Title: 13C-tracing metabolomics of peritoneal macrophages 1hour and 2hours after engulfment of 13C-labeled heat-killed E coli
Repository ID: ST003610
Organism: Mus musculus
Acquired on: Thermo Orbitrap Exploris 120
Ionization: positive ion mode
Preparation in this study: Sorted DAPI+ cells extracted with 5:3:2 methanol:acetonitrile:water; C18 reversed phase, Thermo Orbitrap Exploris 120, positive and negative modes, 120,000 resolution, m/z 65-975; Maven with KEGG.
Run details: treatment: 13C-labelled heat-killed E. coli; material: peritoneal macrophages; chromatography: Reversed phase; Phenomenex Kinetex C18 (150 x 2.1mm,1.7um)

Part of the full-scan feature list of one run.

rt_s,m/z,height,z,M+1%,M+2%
113,175.492,5.5e4,-,-,-
113,202.509,4.8e4,-,-,-
113,183.021,4.7e4,-,-,-
113,299.913,4.7e4,-,-,-
114,186.981,4.5e5,-,-,-
114,119.014,4.1e5,-,-,-
114,141.983,2.4e5,-,-,-
114,163.991,1.9e5,-,-,-
114,222.606,1.6e5,-,-,-
114,202.016,1.1e5,-,-,-
114,229.141,9.5e4,-,-,-
114,193.504,9.2e4,-,-,-
114,122.964,7.5e4,-,-,-
114,156.011,7.3e4,-,-,-
114,303.904,5.7e4,-,-,-
114,177.980,5.2e4,-,-,-
114,253.216,4.7e4,-,-,-
114,178.159,4.4e4,-,-,-
114,184.986,1.1e6,-,-,-
114,109.524,3.8e5,-,-,-
114,207.159,1.7e5,-,-,-
114,184.001,8.7e4,-,-,-
114,119.025,8.0e4,-,-,-
114,212.164,7.2e4,-,-,-
114,289.649,6.9e4,-,-,-
114,221.190,4.9e4,-,-,-
114,427.806,4.6e4,-,-,-
114,130.522,5.3e5,-,-,-
114,310.162,4.0e5,2,30,-
114,345.227,3.2e5,1,27,-
114,367.209,1.6e5,1,24,-
114,209.013,1.2e5,-,-,-
114,224.989,1.0e5,-,-,-
114,181.122,8.1e4,-,-,-
114,309.206,8.0e4,-,-,-
114,243.195,6.9e4,-,-,-
114,125.530,5.3e4,-,-,-
114,291.885,5.3e4,-,-,-
114,327.217,3.8e5,1,31,-
114,131.035,2.3e5,-,-,-
